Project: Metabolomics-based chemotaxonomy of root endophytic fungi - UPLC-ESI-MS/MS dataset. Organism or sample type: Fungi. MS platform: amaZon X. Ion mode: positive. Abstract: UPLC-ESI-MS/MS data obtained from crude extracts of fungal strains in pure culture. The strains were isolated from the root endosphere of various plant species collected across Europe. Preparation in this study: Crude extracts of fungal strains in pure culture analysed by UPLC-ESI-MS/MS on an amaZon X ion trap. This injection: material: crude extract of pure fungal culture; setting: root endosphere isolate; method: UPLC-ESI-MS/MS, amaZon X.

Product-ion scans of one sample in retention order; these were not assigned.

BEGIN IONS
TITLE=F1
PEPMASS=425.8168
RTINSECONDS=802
407.244 100
283.157 58
255.165 40
409.278 34
379.267 32
397.258 30
301.133 29
408.241 22
337.143 21
381.240 21
299.106 15
253.102 13
309.172 12
380.291 11
284.137 10
355.159 10
323.154 9
383.272 8
239.130 8
398.286 8
231.202 8
363.264 7
257.164 7
382.244 6
327.257 6
285.125 6
311.327 6
297.218 6
END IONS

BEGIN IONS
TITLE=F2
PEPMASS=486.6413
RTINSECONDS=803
394.450 100
469.230 46
477.906 32
467.288 32
439.284 30
468.153 29
441.253 25
367.317 24
468.382 24
427.284 24
426.194 24
285.991 19
443.954 18
346.250 18
264.179 17
315.130 17
411.309 17
240.099 16
429.382 16
305.154 16
407.220 15
409.892 14
257.142 14
329.089 14
212.243 14
444.360 14
413.147 14
347.431 13
END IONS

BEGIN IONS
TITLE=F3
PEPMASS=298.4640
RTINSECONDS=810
159.051 100
213.140 100
279.184 98
183.959 89
108.116 73
189.084 71
264.833 64
215.241 53
280.209 51
281.209 49
267.335 48
261.147 45
227.180 45
143.053 45
269.272 44
211.053 41
163.178 39
130.147 38
238.053 35
264.115 34
255.115 29
160.116 28
254.243 25
148.084 25
296.178 24
210.147 24
201.209 20
145.145 17
END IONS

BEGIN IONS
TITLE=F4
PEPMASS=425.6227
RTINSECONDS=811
407.308 100
408.285 74
406.294 47
283.166 33
409.207 17
301.112 16
379.269 14
197.175 14
199.144 11
255.079 11
378.180 11
341.076 11
271.170 11
265.159 11
275.178 9
239.116 9
380.226 9
229.186 9
161.144 9
203.140 8
281.062 8
299.088 8
247.077 8
253.160 8
365.201 8
389.205 7
237.090 7
397.250 7
END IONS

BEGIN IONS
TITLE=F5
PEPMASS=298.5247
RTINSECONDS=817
172.084 100
229.091 96
285.303 90
239.115 90
111.149 68
279.309 64
269.022 60
186.991 57
159.084 50
261.109 49
145.146 45
254.178 39
199.035 39
241.022 33
102.115 31
175.178 27
143.022 25
212.927 20
110.959 20
185.129 16
END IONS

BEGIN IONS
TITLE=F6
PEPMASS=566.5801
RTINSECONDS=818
387.239 100
341.296 79
387.723 51
388.215 40
342.341 22
388.710 11
389.255 7
507.176 6
386.284 5
417.165 5
343.333 4
359.136 4
415.195 4
509.290 4
385.772 3
254.106 3
489.115 3
267.117 2
508.229 2
359.394 2
END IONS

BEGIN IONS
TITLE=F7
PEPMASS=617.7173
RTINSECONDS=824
499.306 100
303.127 61
573.461 48
502.430 46
558.270 46
599.334 37
322.099 32
422.486 32
393.080 31
582.577 30
411.297 29
297.234 27
437.122 26
401.335 24
287.085 24
274.991 23
530.334 22
388.241 22
304.283 20
598.357 19
324.272 19
449.133 19
371.397 19
532.303 18
390.928 18
610.116 17
335.195 16
321.227 15
END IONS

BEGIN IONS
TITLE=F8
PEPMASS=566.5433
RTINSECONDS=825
551.340 100
387.213 22
341.307 22
387.745 16
388.249 9
327.159 8
463.344 8
548.412 8
313.256 6
549.408 6
298.369 6
357.314 6
507.362 5
221.081 5
312.342 5
421.290 4
356.924 4
435.205 4
417.175 4
466.326 3
397.156 3
388.711 3
177.061 3
283.176 3
547.942 3
342.269 3
330.241 3
360.085 2
END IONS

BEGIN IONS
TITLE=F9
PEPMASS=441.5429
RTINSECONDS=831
287.178 100
299.084 77
260.161 55
258.989 55
423.286 54
185.090 46
407.228 43
215.234 43
422.417 42
231.147 41
396.179 39
257.991 36
272.123 35
285.216 34
338.366 31
149.113 29
161.209 28
307.084 28
423.519 27
227.116 26
163.029 25
425.123 25
269.178 23
188.959 22
245.142 21
177.041 21
171.115 21
136.132 20
END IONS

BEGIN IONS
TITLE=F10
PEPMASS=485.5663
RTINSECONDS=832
255.127 100
445.388 39
360.017 35
466.445 32
380.053 30
425.117 30
256.216 28
429.522 28
427.314 27
428.242 27
321.147 25
217.011 23
408.241 23
462.523 21
419.210 20
467.239 19
463.900 19
411.368 19
399.198 19
189.143 18
461.055 18
451.186 17
311.096 16
450.216 15
475.150 15
329.073 15
284.094 14
314.991 14
END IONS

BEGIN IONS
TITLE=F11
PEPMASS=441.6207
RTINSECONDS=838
423.290 100
422.441 76
424.227 52
261.127 41
309.228 34
425.205 33
189.125 31
203.099 26
394.225 26
363.147 23
270.103 23
235.123 22
415.181 22
325.229 22
424.382 22
341.330 22
287.231 22
213.075 21
395.209 20
229.183 19
263.148 19
377.022 19
399.139 19
411.742 19
422.041 19
218.841 19
353.181 19
178.209 19
END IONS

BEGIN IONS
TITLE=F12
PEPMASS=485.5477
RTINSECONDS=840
466.355 100
467.238 94
305.130 60
439.344 59
255.118 52
228.994 49
427.217 48
329.117 45
443.358 43
469.282 41
426.363 40
407.260 33
468.275 32
450.245 31
414.228 30
213.240 29
345.117 29
298.159 28
441.139 26
227.953 24
171.011 24
386.436 23
471.194 23
375.166 22
412.272 20
231.124 20
283.092 19
413.270 19
END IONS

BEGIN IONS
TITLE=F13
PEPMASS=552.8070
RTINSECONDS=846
296.267 100
297.263 19
300.232 19
534.517 8
282.228 7
535.520 4
301.308 3
298.281 3
END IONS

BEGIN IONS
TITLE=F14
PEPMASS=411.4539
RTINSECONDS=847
353.254 100
393.299 49
392.235 25
354.181 9
285.169 7
341.182 7
394.239 6
287.278 5
369.074 5
392.328 5
286.088 4
388.675 4
283.116 4
335.222 4
343.099 4
324.728 3
401.897 3
340.144 3
269.098 3
284.115 3
267.084 3
296.217 3
227.049 3
269.977 2
188.959 2
164.189 2
355.282 2
252.107 2
END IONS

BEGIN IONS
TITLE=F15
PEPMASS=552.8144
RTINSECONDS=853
296.288 100
300.279 23
297.283 17
477.315 13
535.361 12
534.573 8
478.303 6
298.318 5
282.259 5
465.232 4
536.319 4
413.130 3
516.396 3
517.366 3
301.174 3
479.352 3
508.220 3
513.025 3
533.333 3
270.312 2
395.387 2
473.276 2
534.939 2
423.360 2
542.659 2
407.208 2
END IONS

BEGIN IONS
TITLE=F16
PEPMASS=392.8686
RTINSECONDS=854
148.988 100
279.018 44
375.277 33
253.155 26
281.194 21
167.016 20
149.966 10
259.971 9
267.104 9
279.773 7
260.979 7
113.099 7
227.075 6
263.035 6
251.148 5
249.049 5
280.128 5
171.004 4
305.157 3
282.053 3
268.051 3
185.136 3
269.148 3
376.317 3
323.179 3
293.189 2
295.113 2
291.226 2
END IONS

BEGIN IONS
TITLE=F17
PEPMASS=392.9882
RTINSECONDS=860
149.001 100
279.037 71
268.123 31
166.973 20
281.116 15
289.127 15
375.265 14
267.123 14
263.123 13
253.153 13
307.174 11
280.131 10
227.070 9
260.823 9
251.182 8
265.133 8
321.119 7
376.191 7
149.986 7
195.142 7
113.148 7
177.130 6
293.304 5
168.021 5
211.151 5
225.069 5
309.186 5
259.746 4
END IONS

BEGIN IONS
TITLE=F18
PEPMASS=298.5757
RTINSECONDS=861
133.022 100
212.210 74
265.116 60
140.022 59
254.147 56
111.053 49
238.991 44
282.336 36
116.147 36
241.115 31
113.053 28
188.177 24
159.114 18
279.147 13
278.147 10
236.020 10
252.799 7
236.895 6
174.018 5
END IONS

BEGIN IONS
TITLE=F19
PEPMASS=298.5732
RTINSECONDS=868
268.307 100
240.990 91
279.088 88
131.022 79
239.146 74
177.116 54
280.115 50
245.177 30
256.152 30
111.115 27
253.116 20
256.302 10
END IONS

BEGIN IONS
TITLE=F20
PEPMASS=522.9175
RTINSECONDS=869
270.265 100
298.316 93
299.319 20
450.273 16
296.298 13
268.262 12
477.381 10
310.873 9
300.334 8
409.332 8
479.335 7
505.408 7
494.397 6
271.213 6
290.147 5
478.209 5
349.139 5
504.319 5
150.959 5
476.303 5
477.127 4
503.463 4
297.053 4
482.772 4
237.116 4
482.181 3
322.084 3
506.337 3
END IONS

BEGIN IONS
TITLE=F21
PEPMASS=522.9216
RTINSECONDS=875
298.297 100
270.311 96
465.316 64
296.274 39
477.374 33
297.174 29
299.297 24
322.181 19
503.244 15
505.317 15
367.245 12
463.269 10
271.293 10
407.400 10
461.543 10
351.178 10
450.280 9
506.262 9
479.349 8
323.144 8
255.169 8
349.145 8
476.396 8
422.359 8
339.117 7
506.487 7
424.323 7
355.092 7
END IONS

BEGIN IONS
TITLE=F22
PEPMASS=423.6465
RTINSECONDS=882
391.252 100
155.152 33
392.246 24
259.123 21
265.130 16
267.091 12
307.197 11
281.203 10
266.141 9
321.122 8
171.048 7
260.094 6
282.172 6
263.121 5
393.232 5
209.134 5
213.118 5
201.084 4
251.184 4
299.193 4
237.083 4
339.128 3
377.220 3
351.236 3
211.163 3
225.114 3
249.167 3
333.169 3
END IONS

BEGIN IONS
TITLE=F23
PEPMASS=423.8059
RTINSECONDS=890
391.257 100
155.119 33
259.055 24
392.270 24
265.061 22
407.243 21
267.085 15
377.214 14
406.246 14
239.172 11
281.237 10
405.170 9
307.178 9
263.104 9
357.139 9
279.077 9
365.241 9
321.154 9
226.116 9
393.209 9
215.121 8
259.222 8
266.157 8
379.218 7
323.169 7
322.233 7
260.129 7
299.208 7
END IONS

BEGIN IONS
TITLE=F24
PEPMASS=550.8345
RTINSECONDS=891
298.345 100
535.344 39
299.350 18
461.321 8
465.217 7
343.290 5
533.450 4
296.348 4
447.268 4
377.230 4
393.191 3
532.386 3
411.197 3
491.248 3
379.358 3
283.126 2
489.288 2
294.209 2
466.211 2
459.459 2
297.170 2
END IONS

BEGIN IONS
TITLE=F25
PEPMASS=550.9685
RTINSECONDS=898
298.355 100
505.327 11
393.093 11
461.348 11
343.207 10
296.293 9
533.444 9
287.100 8
532.431 8
535.371 8
406.404 6
425.079 6
481.229 6
465.129 5
295.207 4
534.341 4
493.232 4
499.483 4
419.241 4
311.287 3
478.345 3
527.711 3
529.207 3
504.315 3
300.305 3
349.085 3
351.152 3
507.353 3
END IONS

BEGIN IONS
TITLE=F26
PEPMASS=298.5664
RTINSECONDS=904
278.991 100
172.085 91
236.991 64
171.209 39
252.178 23
254.239 16
279.321 11
102.109 7
256.198 6
END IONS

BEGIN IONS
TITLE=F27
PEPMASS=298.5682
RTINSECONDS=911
225.211 100
269.302 45
141.896 36
229.928 34
158.116 29
156.116 28
253.178 26
229.178 23
261.927 21
270.241 18
282.208 16
264.990 15
239.048 4
END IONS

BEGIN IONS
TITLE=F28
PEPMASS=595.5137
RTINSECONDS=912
313.136 100
255.123 25
271.111 14
314.162 11
509.268 4
469.163 3
479.174 3
213.079 3
537.313 3
550.363 3
272.106 2
315.103 2
256.114 2
END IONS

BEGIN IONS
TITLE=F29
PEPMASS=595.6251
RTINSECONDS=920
313.129 100
255.111 47
271.165 22
314.147 18
509.130 7
469.138 7
311.150 5
510.139 5
578.230 5
576.417 4
593.422 4
331.229 4
537.271 4
213.058 4
355.078 3
481.264 3
482.234 3
256.094 3
509.337 3
561.453 3
461.444 3
551.447 3
435.284 3
312.266 3
243.163 2
235.027 2
395.252 2
344.233 2
END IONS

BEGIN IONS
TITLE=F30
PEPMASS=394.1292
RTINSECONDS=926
268.147 100
269.162 36
267.161 19
134.130 18
335.232 17
323.195 10
211.121 8
251.166 7
375.299 7
199.060 6
270.150 6
171.138 6
322.234 5
297.162 4
309.201 4
173.089 4
213.116 4
283.185 3
249.191 3
215.130 3
265.165 3
336.256 3
227.143 3
253.092 3
223.147 3
225.071 2
241.079 2
209.108 2
END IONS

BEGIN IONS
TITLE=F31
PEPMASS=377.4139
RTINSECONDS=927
293.162 100
251.139 37
307.203 25
294.165 22
283.179 20
253.136 18
297.211 16
227.173 12
213.081 12
183.055 11
195.062 9
211.098 9
269.204 9
298.228 8
279.199 8
237.079 8
252.089 7
197.103 7
225.130 7
309.259 7
335.211 6
308.094 6
223.133 6
321.231 6
254.124 6
311.177 5
281.123 5
336.161 5
END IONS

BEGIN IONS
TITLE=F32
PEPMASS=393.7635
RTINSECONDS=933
268.127 100
269.104 32
267.132 27
335.237 23
199.047 9
251.092 7
211.177 6
265.160 6
291.178 6
270.107 6
297.217 5
309.147 5
225.061 4
133.112 3
121.130 3
224.052 3
171.028 3
239.132 2
213.116 2
252.154 2
375.210 2
215.148 2
281.151 2
END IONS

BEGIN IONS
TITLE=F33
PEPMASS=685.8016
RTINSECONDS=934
683.310 100
680.116 35
669.619 30
640.394 25
415.334 21
266.147 19
681.334 19
204.928 18
412.897 17
544.304 16
612.366 16
559.115 15
428.360 15
669.334 14
679.680 14
643.466 13
667.425 13
229.116 13
372.272 12
621.178 12
643.210 12
414.022 11
281.054 11
536.365 11
666.428 10
377.178 10
547.459 9
526.304 9
END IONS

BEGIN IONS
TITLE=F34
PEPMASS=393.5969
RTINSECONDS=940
268.139 100
269.144 30
267.137 21
335.165 14
251.144 9
211.116 7
199.060 7
309.176 6
253.168 5
270.199 5
241.189 5
225.093 5
291.195 4
375.242 4
213.143 4
195.086 4
239.096 4
173.073 4
323.183 4
377.211 3
224.129 3
197.060 3
283.205 3
134.097 2
305.142 2
171.009 2
295.087 2
227.151 2
END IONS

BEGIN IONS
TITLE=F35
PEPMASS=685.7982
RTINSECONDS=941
683.294 100
640.284 61
666.333 44
429.225 38
680.586 37
660.334 32
471.382 27
641.390 22
277.272 20
651.459 18
391.157 16
546.925 15
649.210 15
669.241 15
364.084 14
617.248 14
597.241 13
681.680 13
464.274 13
682.708 13
598.459 13
624.275 13
517.034 12
423.084 12
488.334 11
641.116 10
491.272 10
323.117 10
END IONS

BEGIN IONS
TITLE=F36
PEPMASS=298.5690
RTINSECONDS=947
111.147 100
279.334 58
268.293 56
123.053 43
271.241 36
281.271 35
153.147 28
199.020 13
224.143 5
END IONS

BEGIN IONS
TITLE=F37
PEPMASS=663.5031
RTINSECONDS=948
607.304 100
551.260 95
336.146 38
549.243 32
552.229 32
495.263 28
608.304 27
496.236 17
449.172 12
550.245 12
543.351 10
489.271 5
337.168 5
490.290 4
661.354 4
645.455 3
619.314 3
493.552 3
218.160 3
544.315 2
503.382 2
481.208 2
END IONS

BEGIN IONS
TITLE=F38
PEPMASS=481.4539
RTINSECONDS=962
355.200 100
356.190 24
325.139 15
465.289 9
283.119 9
357.180 5
436.352 4
326.136 3
422.324 3
464.278 3
399.211 2
410.159 2
END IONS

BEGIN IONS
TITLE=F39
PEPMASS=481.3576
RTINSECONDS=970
355.194 100
465.332 64
283.120 42
356.170 25
422.364 16
408.341 16
463.272 15
462.151 14
325.221 14
435.210 13
399.158 13
351.177 10
239.117 10
454.272 9
462.411 8
423.419 8
226.997 8
382.296 8
420.366 8
324.172 7
265.168 7
401.081 7
243.841 6
183.107 6
464.168 6
461.401 6
365.392 6
427.143 6
END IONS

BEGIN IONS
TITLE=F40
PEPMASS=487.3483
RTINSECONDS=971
305.125 100
429.238 99
485.426 60
264.096 27
469.489 25
439.485 23
470.316 22
469.249 20
207.178 20
315.087 19
210.244 19
212.928 18
443.245 17
476.806 17
471.152 17
412.276 16
467.441 16
345.206 16
317.311 15
367.200 15
312.232 15
441.250 15
319.139 15
313.307 14
189.044 14
444.163 13
431.235 13
425.254 13
END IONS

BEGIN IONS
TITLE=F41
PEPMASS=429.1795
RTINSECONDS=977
311.264 100
309.193 47
409.312 19
301.047 15
310.232 13
410.200 13
367.220 12
381.326 11
383.277 10
147.041 9
411.401 8
387.193 7
324.214 6
371.252 6
313.240 6
271.208 6
412.315 5
410.445 5
256.209 5
427.261 5
315.035 5
215.020 5
332.337 4
392.361 4
261.009 4
343.833 4
315.255 4
368.332 4
END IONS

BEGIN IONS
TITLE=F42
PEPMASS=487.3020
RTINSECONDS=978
305.044 100
429.269 92
441.194 45
485.250 41
471.268 40
430.351 39
264.140 39
467.293 30
468.179 25
427.233 23
217.023 20
343.119 19
374.167 18
469.203 17
470.175 17
442.263 16
426.354 16
441.897 15
431.282 15
361.092 15
306.142 14
359.111 14
177.082 14
400.094 13
337.112 12
286.984 12
315.114 12
417.133 11
END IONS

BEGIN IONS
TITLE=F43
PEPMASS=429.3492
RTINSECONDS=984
311.221 100
309.324 29
371.197 26
310.271 18
411.198 10
283.259 9
324.275 9
372.261 8
367.253 8
373.320 7
409.293 7
301.082 6
227.155 6
312.263 6
413.270 6
315.067 6
259.808 6
271.058 5
410.200 5
427.318 5
401.350 5
387.192 5
410.396 5
301.999 5
359.081 5
394.366 5
260.923 4
313.196 4
END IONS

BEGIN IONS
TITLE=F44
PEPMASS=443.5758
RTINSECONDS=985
399.127 100
261.148 64
306.763 53
385.313 50
427.317 35
424.309 35
386.270 33
426.258 32
387.210 31
215.189 26
400.347 26
309.298 24
425.227 24
275.068 23
374.008 23
357.090 23
441.137 21
330.936 20
173.027 20
201.070 20
397.145 19
325.273 19
367.362 18
408.360 18
257.006 17
255.147 17
441.406 16
405.328 16
END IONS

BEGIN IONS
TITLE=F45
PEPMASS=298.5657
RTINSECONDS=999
269.178 100
130.928 49
211.022 38
139.182 28
100.025 27
212.085 17
280.167 3
END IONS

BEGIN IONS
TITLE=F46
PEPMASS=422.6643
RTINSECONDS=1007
336.258 100
337.279 32
134.068 25
148.097 14
350.297 11
322.191 6
377.224 6
296.224 6
338.331 5
321.114 5
351.245 5
405.139 3
135.094 3
195.050 2
404.173 2
147.009 2
220.988 2
392.392 2
END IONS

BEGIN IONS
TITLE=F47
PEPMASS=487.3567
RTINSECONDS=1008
305.077 100
429.272 73
485.295 60
264.123 42
471.390 28
443.262 26
315.060 25
471.158 24
401.283 24
468.281 23
467.257 21
161.063 20
440.308 20
319.132 17
469.322 17
439.276 17
430.334 16
259.106 16
330.678 15
197.928 14
407.303 14
431.140 14
442.286 13
346.178 13
415.221 13
472.339 13
467.519 13
375.137 12
END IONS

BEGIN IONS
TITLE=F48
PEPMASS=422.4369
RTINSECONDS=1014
336.232 100
337.261 31
148.079 12
134.107 11
350.310 10
322.198 9
377.252 5
351.309 5
321.080 5
323.185 4
195.108 3
296.236 3
352.293 2
146.897 2
END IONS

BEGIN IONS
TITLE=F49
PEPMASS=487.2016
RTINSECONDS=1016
264.067 100
429.283 94
305.077 83
485.333 71
471.188 38
399.217 36
440.930 34
430.304 31
476.203 27
420.653 25
347.205 24
359.137 23
323.741 23
441.255 21
467.252 20
443.368 20
352.694 20
444.428 19
333.232 19
411.239 18
374.928 18
467.476 18
387.180 18
469.305 18
415.241 17
383.241 17
217.065 17
287.127 17
END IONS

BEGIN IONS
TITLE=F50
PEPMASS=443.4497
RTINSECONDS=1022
385.237 100
399.115 69
261.111 69
427.203 64
306.868 46
426.224 41
329.145 37
311.267 34
386.322 33
424.441 33
275.075 30
309.273 29
396.309 27
201.221 26
441.469 25
293.116 25
367.314 21
259.220 20
317.084 18
233.147 18
397.000 18
295.070 18
425.211 17
363.116 17
403.081 15
246.941 15
426.964 15
325.375 15
END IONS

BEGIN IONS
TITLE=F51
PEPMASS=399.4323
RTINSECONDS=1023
311.328 100
299.017 81
198.995 60
381.370 48
147.025 48
341.233 45
217.013 36
256.206 34
382.380 32
291.274 30
296.330 30
229.110 28
142.924 27
283.239 23
379.190 22
324.147 19
380.205 19
354.273 18
190.220 17
210.101 17
319.129 17
338.161 17
213.142 17
167.076 16
381.021 16
325.287 16
379.961 16
324.404 15
END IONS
